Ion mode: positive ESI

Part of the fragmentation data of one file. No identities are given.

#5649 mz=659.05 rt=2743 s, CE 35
- 649.63/100
- 640.56/30
- 530.41/24
- 641.57/15
- 514.25/6
- 575.45/6

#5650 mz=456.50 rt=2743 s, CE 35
- 444.21/100
- 444.87/92
- 441.58/84
- 438.25/43
- 440.44/43
- 416.59/41
- 446.25/41
- 345.14/36
- 447.03/36
- 435.67/33
- 450.00/22
- 395.21/16
- 274.24/15
- 439.36/14

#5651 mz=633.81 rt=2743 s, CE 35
- 361.21/100
- 625.13/63
- 615.64/57
- 616.50/52
- 624.41/49
- 215.91/32
- 460.49/21
- 589.41/18
- 287.14/17
- 399.25/17
- 618.34/13
- 416.18/12
- 621.71/11
- 495.79/10

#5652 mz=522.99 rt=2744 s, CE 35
- 514.42/100
- 513.39/90
- 510.60/68
- 505.28/56
- 516.63/53
- 481.34/48
- 507.46/46
- 517.67/43
- 463.23/42
- 496.09/42
- 504.24/41
- 456.64/41
- 478.59/39
- 523.29/38

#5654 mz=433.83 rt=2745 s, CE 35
- 427.68/100
- 421.68/57
- 424.59/23
- 422.35/22
- 389.23/14
- 361.65/9
- 363.84/8
- 375.88/8
- 345.31/8
- 366.18/8
- 379.58/7
- 420.46/7
- 416.23/7
- 407.54/6

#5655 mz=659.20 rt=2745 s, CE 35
- 649.58/100
- 530.22/20
- 641.58/17
- 640.34/11
- 640.96/11
- 650.44/9
- 530.93/6
- 514.17/6
- 575.40/5

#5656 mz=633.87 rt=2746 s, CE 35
- 624.71/100
- 361.30/66
- 615.72/42
- 616.40/41
- 460.45/27
- 216.03/20
- 287.08/17
- 618.58/15
- 625.51/12
- 399.05/10
- 362.33/10
- 576.45/10
- 416.23/9
- 461.41/9

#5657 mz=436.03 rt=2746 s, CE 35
- 392.89/100
- 426.54/96
- 391.92/90
- 425.67/89
- 418.11/87
- 419.29/68
- 429.65/65
- 427.23/61
- 421.48/56
- 394.38/45
- 428.83/44
- 424.43/43
- 409.57/42
- 435.81/36

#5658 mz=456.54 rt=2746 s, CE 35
- 444.39/100
- 441.78/55
- 440.46/31
- 435.80/29
- 416.53/28
- 446.19/27
- 345.26/22
- 438.34/19
- 447.27/11
- 412.43/10
- 274.22/10
- 394.97/8
- 413.33/6
- 450.29/6

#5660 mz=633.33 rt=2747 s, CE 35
- 624.44/100
- 361.31/73
- 615.85/68
- 460.45/27
- 216.11/23
- 416.29/19
- 399.28/17
- 589.43/16
- 577.54/16
- 576.51/14
- 618.57/13
- 287.10/13
- 353.21/13
- 575.49/11

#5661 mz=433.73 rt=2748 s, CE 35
- 427.64/100
- 421.77/82
- 375.45/22
- 345.31/14
- 421.07/12
- 422.45/11
- 420.12/11
- 419.22/11
- 390.16/8
- 407.62/7
- 405.58/6
- 424.43/6
- 274.06/6
- 423.51/4

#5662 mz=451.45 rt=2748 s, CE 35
- 441.99/100
- 433.16/56
- 451.78/48
- 407.17/39
- 435.20/36
- 425.51/31
- 379.32/30
- 439.31/30
- 393.99/30
- 365.70/28
- 424.61/26
- 381.20/24
- 442.79/23
- 443.74/23

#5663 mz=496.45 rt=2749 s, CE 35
- 478.23/100
- 496.10/70
- 484.28/65
- 486.76/60
- 487.44/59
- 452.40/53
- 490.46/51
- 479.25/49
- 451.43/44
- 455.21/43
- 481.79/42
- 340.27/33
- 485.99/29
- 437.19/28

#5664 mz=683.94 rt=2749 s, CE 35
- 674.72/100
- 666.01/56
- 675.45/20
- 639.50/14
- 624.22/12
- 610.66/12
- 623.01/9
- 555.69/8
- 620.12/7
- 668.74/7
- 611.52/7
- 546.81/6
- 615.61/6
- 619.14/6

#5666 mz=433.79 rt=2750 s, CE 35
- 427.72/100
- 421.97/89
- 375.41/31
- 424.75/11
- 345.38/11
- 389.87/10
- 363.90/10
- 361.80/10
- 419.35/9
- 362.58/9
- 346.60/8
- 421.22/8
- 376.68/8
- 407.63/7

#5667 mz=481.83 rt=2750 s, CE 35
- 315.17/100
- 472.49/63
- 411.26/60
- 216.10/50
- 400.26/46
- 469.32/44
- 391.95/37
- 464.12/30
- 463.15/27
- 465.34/26
- 423.05/24
- 438.17/23
- 410.12/23
- 377.91/22

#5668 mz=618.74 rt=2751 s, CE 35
- 609.45/100
- 600.19/99
- 606.63/62
- 601.35/46
- 574.97/43
- 604.32/34
- 547.20/32
- 603.14/29
- 605.87/27
- 554.43/27
- 592.16/26
- 593.39/26
- 576.40/26
- 505.50/24

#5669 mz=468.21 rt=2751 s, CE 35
- 423.90/100
- 455.79/70
- 441.42/58
- 450.21/55
- 459.01/54
- 457.73/49
- 453.03/47
- 461.92/46
- 460.05/45
- 424.92/41
- 397.07/37
- 456.64/35
- 468.41/33
- 378.02/30

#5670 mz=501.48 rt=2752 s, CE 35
- 491.71/100
- 492.47/77
- 483.11/74
- 489.29/71
- 501.35/63
- 457.32/58
- 485.15/54
- 493.23/47
- 435.58/44
- 487.24/44
- 484.22/40
- 485.95/37
- 495.78/34
- 481.91/31

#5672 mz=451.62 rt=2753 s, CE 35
- 424.75/100
- 433.24/97
- 443.03/87
- 407.17/82
- 441.03/77
- 442.08/72
- 445.72/72
- 425.62/71
- 364.01/70
- 409.37/68
- 434.17/67
- 447.86/65
- 393.92/58
- 437.52/54

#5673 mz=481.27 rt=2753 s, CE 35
- 468.74/100
- 463.07/90
- 471.94/43
- 436.95/30
- 469.77/28
- 408.77/27
- 470.91/26
- 392.02/26
- 465.14/24
- 472.71/22
- 460.96/22
- 464.27/20
- 440.74/19
- 466.19/18

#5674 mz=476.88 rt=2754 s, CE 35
- 468.04/100
- 467.35/71
- 460.37/67
- 459.26/46
- 464.35/44
- 476.54/42
- 462.50/39
- 463.30/37
- 477.18/34
- 433.85/34
- 457.66/34
- 466.24/33
- 432.29/32
- 451.78/30

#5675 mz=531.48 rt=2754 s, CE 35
- 521.84/100
- 516.26/90
- 522.87/88
- 487.00/79
- 512.95/64
- 514.12/63
- 518.98/54
- 510.95/47
- 487.94/46
- 519.78/40
- 489.02/40
- 525.01/39
- 473.35/35
- 416.33/32

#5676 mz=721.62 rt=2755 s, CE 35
- 702.92/100
- 703.75/79
- 712.08/68
- 657.50/27
- 709.74/26
- 707.76/26
- 705.66/21
- 706.65/21
- 713.10/19
- 659.58/16
- 676.82/16
- 660.67/15
- 608.33/15
- 661.49/15

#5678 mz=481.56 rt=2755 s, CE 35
- 463.28/100
- 436.92/72
- 472.85/67
- 464.09/61
- 470.07/61
- 471.92/52
- 409.00/52
- 393.97/43
- 437.86/42
- 469.14/42
- 462.09/38
- 426.55/32
- 481.67/30
- 422.98/29

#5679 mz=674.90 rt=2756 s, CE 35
- 633.50/100
- 666.02/53
- 610.92/32
- 657.03/30
- 665.27/25
- 659.92/17
- 615.55/13
- 601.52/11
- 632.79/11
- 656.24/9
- 662.37/7
- 611.88/7
- 609.68/6
- 608.50/6

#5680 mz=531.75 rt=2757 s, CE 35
- 519.17/100
- 514.04/80
- 522.76/74
- 521.89/63
- 416.31/59
- 512.85/45
- 486.94/45
- 487.98/42
- 516.32/42
- 301.08/40
- 524.75/36
- 532.06/36
- 460.38/35
- 515.18/34

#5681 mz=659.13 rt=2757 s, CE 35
- 649.36/100
- 650.04/66
- 640.65/44
- 530.58/31
- 641.54/22
- 575.48/9
- 514.33/8
- 529.68/6
- 345.29/4
- 460.30/4
- 576.40/4
- 497.15/3

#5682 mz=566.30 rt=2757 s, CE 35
- 557.52/100
- 554.06/89
- 556.87/84
- 548.26/64
- 523.36/43
- 522.61/41
- 521.62/41
- 551.72/40
- 546.31/38
- 550.65/36
- 493.32/35
- 526.02/33
- 552.41/32
- 524.19/30

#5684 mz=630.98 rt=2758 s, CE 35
- 575.42/100
- 345.34/64
- 353.13/60
- 460.42/59
- 555.16/52
- 537.24/42
- 502.44/39
- 612.84/36
- 440.28/33
- 325.23/21
- 240.10/20
- 274.29/19
- 613.52/12
- 422.24/10

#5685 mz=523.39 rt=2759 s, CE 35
- 514.63/100
- 505.17/98
- 513.40/97
- 511.16/77
- 509.12/70
- 496.66/69
- 508.19/65
- 479.04/64
- 512.32/62
- 506.11/62
- 481.62/55
- 480.67/51
- 459.17/51
- 523.59/45

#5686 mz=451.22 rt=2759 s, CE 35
- 406.95/100
- 442.51/84
- 441.52/71
- 424.54/70
- 430.75/53
- 436.87/52
- 378.87/42
- 451.57/41
- 438.19/40
- 433.37/40
- 387.47/38
- 439.23/33
- 379.95/33
- 388.32/30

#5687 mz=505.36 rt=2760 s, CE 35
- 390.27/100
- 495.88/85
- 493.45/66
- 486.63/64
- 487.39/53
- 461.05/47
- 478.60/45
- 490.54/43
- 489.51/41
- 488.15/38
- 492.75/37
- 479.68/35
- 462.01/32
- 494.47/29

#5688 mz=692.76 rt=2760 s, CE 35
- 683.19/100
- 674.14/63
- 684.03/41
- 678.55/41
- 675.16/41
- 676.69/39
- 677.38/35
- 681.32/31
- 619.13/26
- 681.94/26
- 579.20/25
- 619.87/24
- 634.56/24
- 680.46/24

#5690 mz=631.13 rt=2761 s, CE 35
- 575.43/100
- 345.25/56
- 460.44/53
- 353.14/52
- 555.23/48
- 613.18/43
- 537.14/42
- 502.31/32
- 440.35/31
- 240.03/20
- 325.16/17
- 274.22/17
- 422.18/10
- 557.40/8

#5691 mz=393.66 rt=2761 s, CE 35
- 302.77/100
- 320.62/51
- 321.70/35
- 270.02/33
- 375.06/32
- 288.11/27
- 350.03/25
- 305.67/24
- 381.46/21
- 242.08/21
- 378.62/21
- 332.15/19
- 382.50/18
- 384.52/18

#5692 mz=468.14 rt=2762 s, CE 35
- 458.63/100
- 423.90/84
- 455.95/56
- 461.74/46
- 450.26/46
- 452.62/37
- 441.71/31
- 459.69/31
- 449.44/25
- 464.35/24
- 448.56/23
- 377.89/22
- 395.52/21
- 457.66/21

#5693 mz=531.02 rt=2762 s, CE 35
- 521.69/100
- 518.36/94
- 514.88/89
- 516.71/85
- 513.03/63
- 522.49/59
- 512.29/58
- 519.22/51
- 186.99/42
- 215.05/41
- 470.43/37
- 488.20/35
- 390.37/34
- 487.41/34

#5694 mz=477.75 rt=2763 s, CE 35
- 465.77/100
- 467.92/87
- 433.42/62
- 469.73/53
- 460.33/46
- 459.40/45
- 462.55/43
- 477.88/37
- 468.71/33
- 451.19/28
- 420.36/28
- 413.09/27
- 435.32/26
- 458.13/25

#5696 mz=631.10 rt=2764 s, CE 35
- 575.35/100
- 345.23/70
- 460.39/58
- 353.13/57
- 555.22/54
- 537.19/42
- 502.41/36
- 612.88/34
- 440.27/31
- 240.03/22
- 325.18/20
- 274.21/19
- 613.61/15
- 557.40/10

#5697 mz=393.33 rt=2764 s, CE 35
- 302.91/100
- 320.54/51
- 349.06/30
- 321.77/24
- 383.89/23
- 375.13/21
- 305.82/16
- 392.97/15
- 379.57/14
- 348.00/13
- 287.85/13
- 393.70/13
- 378.25/12
- 389.89/12

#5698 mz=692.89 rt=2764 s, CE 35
- 674.44/100
- 684.03/73
- 680.23/61
- 683.23/53
- 675.37/52
- 679.38/49
- 628.52/48
- 649.89/48
- 620.85/46
- 677.38/44
- 648.15/36
- 648.92/36
- 608.42/29
- 611.69/28

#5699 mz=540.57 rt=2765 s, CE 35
- 522.06/100
- 528.08/72
- 531.44/66
- 540.51/62
- 530.65/55
- 497.94/53
- 523.07/49
- 529.26/44
- 532.20/43
- 524.11/41
- 525.15/40
- 496.03/39
- 483.19/39
- 511.57/35

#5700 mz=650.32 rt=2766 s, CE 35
- 640.99/100
- 632.40/19
- 634.64/16
- 575.45/11
- 530.09/10
- 631.41/8
- 521.13/8
- 637.54/7
- 577.51/7
- 633.13/7
- 576.54/7
- 630.41/7
- 607.38/6
- 605.36/6

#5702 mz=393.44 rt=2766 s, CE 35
- 302.83/100
- 320.60/62
- 349.89/46
- 383.76/45
- 288.14/36
- 305.71/28
- 321.79/26
- 379.01/21
- 393.05/20
- 387.75/17
- 381.49/17
- 374.89/17
- 348.71/17
- 334.41/16

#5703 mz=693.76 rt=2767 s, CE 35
- 684.19/100
- 685.09/69
- 676.02/60
- 674.98/58
- 679.43/58
- 678.42/46
- 651.69/34
- 633.24/29
- 677.49/26
- 680.17/24
- 630.69/24
- 628.67/22
- 652.35/22
- 681.97/22

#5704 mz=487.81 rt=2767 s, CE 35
- 477.86/100
- 470.41/85
- 479.31/85
- 475.43/81
- 461.55/70
- 468.68/70
- 471.42/64
- 469.38/58
- 443.98/54
- 443.11/47
- 480.68/41
- 472.31/41
- 487.89/36
- 445.11/35

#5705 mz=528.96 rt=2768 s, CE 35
- 519.46/100
- 513.52/63
- 520.50/58
- 517.53/48
- 510.44/45
- 484.71/36
- 511.53/34
- 521.26/32
- 516.38/32
- 502.42/31
- 529.11/29
- 487.73/24
- 515.13/24
- 485.64/23

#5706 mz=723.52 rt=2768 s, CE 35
- 705.04/100
- 705.87/65
- 713.89/50
- 714.72/49
- 706.74/35
- 650.82/29
- 709.49/27
- 660.24/23
- 664.56/23
- 643.48/21
- 711.98/21
- 712.85/21
- 710.55/20
- 657.43/18

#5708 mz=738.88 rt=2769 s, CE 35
- 489.38/100
- 376.30/51
- 588.48/51
- 608.54/49
- 721.00/43
- 729.68/39
- 590.77/33
- 248.25/30
- 646.39/30
- 358.34/26
- 721.66/26
- 359.30/23
- 534.94/20
- 610.43/18

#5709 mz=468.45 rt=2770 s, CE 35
- 459.04/100
- 450.17/72
- 452.55/66
- 459.89/63
- 468.22/55
- 457.92/40
- 456.10/40
- 448.24/36
- 423.79/34
- 424.83/33
- 451.21/32
- 453.64/29
- 377.93/27
- 442.82/26

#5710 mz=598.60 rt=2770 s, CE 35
- 589.65/100
- 580.28/66
- 588.61/56
- 555.75/47
- 586.57/46
- 526.63/42
- 554.53/39
- 524.95/37
- 529.01/32
- 578.39/31
- 523.88/30
- 598.77/30
- 556.76/27
- 584.76/26

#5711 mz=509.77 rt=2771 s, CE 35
- 499.94/100
- 500.75/55
- 497.65/51
- 501.68/48
- 466.32/47
- 492.04/47
- 465.25/40
- 494.00/37
- 491.11/34
- 496.92/32
- 494.96/32
- 473.05/32
- 435.02/30
- 489.32/30

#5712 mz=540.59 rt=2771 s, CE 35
- 528.11/100
- 522.44/73
- 531.37/73
- 528.89/64
- 524.32/51
- 497.03/45
- 476.88/43
- 513.97/35
- 496.16/33
- 532.28/32
- 526.60/31
- 497.97/30
- 475.72/30
- 540.96/29

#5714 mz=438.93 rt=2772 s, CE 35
- 426.70/100
- 274.15/63
- 427.70/58
- 418.66/46
- 345.15/29
- 428.77/28
- 288.21/14
- 230.77/14
- 419.38/10
- 432.64/9
- 420.80/8
- 422.64/7
- 175.09/5
- 353.13/5

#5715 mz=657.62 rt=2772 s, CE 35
- 648.27/100
- 639.26/58
- 528.72/18
- 575.44/16
- 639.95/9
- 274.34/6
- 440.22/3
- 649.03/3

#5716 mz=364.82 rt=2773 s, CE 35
- 364.87/100
- 213.05/99
- 319.99/87
- 320.93/82
- 338.52/72
- 354.77/65
- 347.18/54
- 344.89/49
- 346.16/46
- 301.98/40
- 340.70/40
- 276.85/39
- 308.34/38
- 350.31/38

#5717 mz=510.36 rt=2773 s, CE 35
- 501.07/100
- 501.82/97
- 492.17/72
- 497.72/44
- 493.19/43
- 465.88/41
- 498.86/40
- 452.76/38
- 499.96/37
- 483.28/35
- 455.10/32
- 502.54/31
- 466.87/31
- 495.07/29

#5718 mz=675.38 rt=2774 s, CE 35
- 633.35/100
- 665.80/83
- 666.59/67
- 657.24/61
- 633.98/53
- 659.90/25
- 610.68/24
- 658.24/24
- 661.54/21
- 612.11/17
- 602.27/16
- 611.33/15
- 608.11/13
- 609.41/13

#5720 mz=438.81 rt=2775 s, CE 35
- 426.62/100
- 427.76/85
- 418.60/73
- 274.32/60
- 428.63/29
- 345.23/26
- 288.14/19
- 230.67/18
- 420.60/17
- 419.56/17
- 353.17/14
- 422.52/11
- 348.95/9
- 395.75/9

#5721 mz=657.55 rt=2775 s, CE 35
- 648.32/100
- 639.32/77
- 528.79/16
- 575.47/14
- 584.10/6
- 576.43/5
- 649.06/5
- 644.65/5
- 345.21/5
- 353.15/5
- 274.18/4
- 527.72/4
- 637.41/3
- 578.41/3

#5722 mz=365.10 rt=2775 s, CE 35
- 213.16/100
- 185.08/48
- 358.77/41
- 347.12/40
- 288.30/37
- 355.66/28
- 348.32/27
- 364.77/26
- 320.85/21
- 278.04/15
- 321.86/15
- 292.96/14
- 232.97/13
- 353.05/12

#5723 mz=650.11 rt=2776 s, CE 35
- 641.17/100
- 640.48/53
- 631.64/36
- 635.27/28
- 632.39/21
- 637.26/17
- 634.37/16
- 638.01/15
- 605.73/14
- 606.55/13
- 642.03/11
- 607.61/11
- 575.61/11
- 576.40/9

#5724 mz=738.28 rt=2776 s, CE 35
- 721.27/100
- 725.67/68
- 608.54/65
- 489.45/63
- 719.95/54
- 728.91/52
- 663.88/51
- 665.15/50
- 588.51/47
- 376.36/40
- 543.93/36
- 672.21/29
- 729.64/29
- 722.19/29

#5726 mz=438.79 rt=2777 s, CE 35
- 426.52/100
- 274.16/79
- 427.67/70
- 418.85/65
- 345.23/36
- 428.68/24
- 230.53/18
- 353.34/18
- 288.16/17
- 422.43/16
- 420.21/16
- 432.79/9
- 349.00/8
- 439.08/7

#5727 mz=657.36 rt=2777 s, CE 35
- 648.18/100
- 639.36/85
- 528.77/31
- 575.50/18
- 646.87/11
- 584.49/10
- 568.28/9
- 550.64/9
- 592.43/9
- 638.18/9
- 612.75/8
- 513.87/7
- 569.08/6
- 645.66/6

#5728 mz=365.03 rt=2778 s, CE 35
- 213.00/100
- 288.21/52
- 320.92/47
- 347.24/43
- 364.71/42
- 185.10/40
- 320.12/38
- 322.02/37
- 324.42/27
- 276.91/25
- 341.96/24
- 350.59/24
- 346.39/23
- 306.99/23

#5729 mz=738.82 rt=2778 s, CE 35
- 489.36/100
- 588.53/54
- 608.58/54
- 376.35/51
- 720.98/44
- 599.79/34
- 721.69/33
- 535.19/31
- 358.26/30
- 590.81/29
- 248.26/27
- 646.40/26
- 729.71/26
- 359.25/22

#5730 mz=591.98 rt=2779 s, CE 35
- 582.59/100
- 583.56/53
- 576.11/51
- 578.38/46
- 574.41/38
- 573.52/35
- 549.23/31
- 565.60/31
- 547.82/30
- 531.08/27
- 513.92/27
- 579.77/26
- 591.83/24
- 518.94/23

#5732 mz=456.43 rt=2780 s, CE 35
- 444.34/100
- 440.23/44
- 441.38/37
- 447.30/25
- 416.47/24
- 345.39/24
- 446.41/23
- 435.80/18
- 445.59/15
- 450.57/14
- 438.14/14
- 438.95/13
- 412.17/11
- 274.19/8

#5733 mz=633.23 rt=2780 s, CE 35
- 361.26/100
- 615.14/54
- 624.77/53
- 460.44/50
- 615.92/44
- 576.50/37
- 624.09/33
- 589.08/25
- 575.51/24
- 503.68/23
- 216.12/22
- 416.10/22
- 346.33/21
- 618.22/20

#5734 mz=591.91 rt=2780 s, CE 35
- 582.53/100
- 573.49/62
- 583.23/56
- 574.37/52
- 575.87/52
- 579.41/47
- 549.52/46
- 547.40/41
- 533.75/39
- 585.51/34
- 576.58/27
- 517.51/27
- 581.72/25
- 571.44/24

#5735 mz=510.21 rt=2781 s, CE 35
- 501.60/100
- 492.06/61
- 497.77/56
- 500.70/55
- 465.71/42
- 452.96/37
- 493.20/31
- 494.15/27
- 489.69/27
- 498.93/24
- 495.27/23
- 483.80/22
- 437.64/21
- 467.47/20

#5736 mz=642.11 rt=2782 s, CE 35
- 632.91/100
- 633.63/52
- 624.13/20
- 629.70/20
- 626.23/13
- 345.34/11
- 577.76/11
- 625.43/11
- 569.29/11
- 460.46/9
- 572.80/8
- 568.12/8
- 597.49/7
- 570.56/7

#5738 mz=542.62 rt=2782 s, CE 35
- 533.92/100
- 533.10/87
- 498.85/82
- 500.12/79
- 530.09/63
- 523.93/61
- 516.65/58
- 497.86/52
- 515.66/47
- 542.88/45
- 525.01/44
- 485.36/43
- 467.90/41
- 479.78/41

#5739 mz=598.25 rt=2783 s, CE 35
- 589.04/100
- 580.06/49
- 526.05/39
- 583.08/36
- 586.53/34
- 532.60/30
- 554.19/29
- 540.99/22
- 526.79/22
- 581.07/22
- 523.91/21
- 530.63/20
- 585.53/19
- 507.61/18

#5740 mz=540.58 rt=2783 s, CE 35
- 530.86/100
- 496.96/87
- 497.92/78
- 540.27/76
- 513.79/75
- 524.94/67
- 522.87/67
- 531.82/63
- 495.60/58
- 466.01/56
- 498.99/52
- 522.08/51
- 524.21/50
- 534.17/46

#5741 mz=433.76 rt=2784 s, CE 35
- 427.64/100
- 407.67/35
- 422.09/33
- 424.37/31
- 389.76/30
- 363.86/28
- 361.74/19
- 419.25/18
- 415.12/16
- 390.71/16
- 416.26/15
- 420.25/15
- 388.73/15
- 379.59/14

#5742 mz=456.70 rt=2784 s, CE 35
- 444.48/100
- 441.72/35
- 446.56/32
- 440.61/27
- 416.77/26
- 447.62/26
- 438.46/25
- 345.26/18
- 450.39/15
- 413.44/15
- 412.56/14
- 394.93/9
- 274.22/9
- 415.41/9

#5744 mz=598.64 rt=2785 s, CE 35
- 586.66/100
- 556.91/54
- 580.13/54
- 583.92/47
- 285.30/44
- 538.99/38
- 528.29/38
- 526.65/35
- 578.30/34
- 590.51/33
- 598.97/33
- 537.54/32
- 554.59/31
- 581.04/30

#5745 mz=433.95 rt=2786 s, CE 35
- 427.84/100
- 421.76/57
- 361.73/21
- 407.64/21
- 389.93/19
- 363.77/16
- 419.72/14
- 390.77/12
- 362.71/11
- 424.83/10
- 364.73/10
- 345.17/9
- 423.98/8
- 416.33/8

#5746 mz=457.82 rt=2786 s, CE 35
- 329.25/100
- 439.50/85
- 442.55/81
- 445.55/76
- 448.68/70
- 447.00/55
- 441.68/55
- 440.38/46
- 447.79/36
- 451.07/35
- 443.53/32
- 437.67/30
- 449.63/29
- 414.00/28

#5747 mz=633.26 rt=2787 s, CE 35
- 576.44/100
- 361.31/89
- 615.07/80
- 624.32/80
- 577.45/63
- 616.06/48
- 575.36/47
- 460.53/40
- 353.13/36
- 623.71/32
- 558.23/29
- 503.65/28
- 216.07/28
- 614.31/28

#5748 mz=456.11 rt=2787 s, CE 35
- 438.16/100
- 440.57/99
- 443.74/90
- 446.79/86
- 445.86/82
- 411.58/59
- 441.67/55
- 444.36/44
- 450.01/42
- 435.85/41
- 399.12/39
- 439.27/39
- 416.60/38
- 456.15/33

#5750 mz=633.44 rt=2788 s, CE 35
- 624.28/100
- 615.00/90
- 361.33/55
- 615.87/53
- 618.11/48
- 576.42/46
- 575.57/46
- 504.26/43
- 577.46/40
- 624.98/32
- 460.32/26
- 560.76/20
- 503.38/20
- 573.83/20

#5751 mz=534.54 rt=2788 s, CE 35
- 525.37/100
- 522.19/70
- 526.13/62
- 445.34/42
- 204.03/41
- 516.09/40
- 516.76/39
- 471.02/39
- 476.36/39
- 317.30/37
- 477.26/33
- 473.86/32
- 518.81/25
- 519.81/24

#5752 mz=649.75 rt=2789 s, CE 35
- 640.08/100
- 640.96/71
- 633.97/61
- 637.25/41
- 631.83/37
- 630.77/35
- 575.49/31
- 576.52/22
- 592.24/22
- 577.89/19
- 635.78/16
- 632.76/16
- 529.33/15
- 635.17/14

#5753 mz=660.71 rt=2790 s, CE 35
- 650.86/100
- 651.50/68
- 531.54/50
- 642.45/30
- 643.06/18
- 641.83/14
- 516.16/12
- 575.41/8
- 648.25/7
- 345.29/7
- 517.45/6
- 645.02/6
- 576.46/6
- 615.81/6

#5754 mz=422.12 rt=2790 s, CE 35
- 413.04/100
- 404.21/74
- 379.07/65
- 405.22/62
- 410.12/57
- 415.46/56
- 421.85/55
- 413.88/54
- 333.01/51
- 407.19/50
- 376.57/41
- 239.97/41
- 378.03/38
- 396.84/37

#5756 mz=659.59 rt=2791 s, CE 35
- 649.89/100
- 650.54/89
- 530.65/52
- 642.13/37
- 641.45/33
- 616.40/24
- 647.08/11
- 615.35/10
- 575.45/10
- 514.34/9
- 596.91/9
- 586.57/9
- 460.25/8
- 651.38/8

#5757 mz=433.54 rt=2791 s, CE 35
- 421.36/100
- 407.43/77
- 427.68/63
- 424.40/62
- 361.84/58
- 389.77/52
- 388.80/38
- 363.82/37
- 344.97/33
- 375.44/33
- 417.51/32
- 415.32/31
- 419.09/28
- 379.56/28
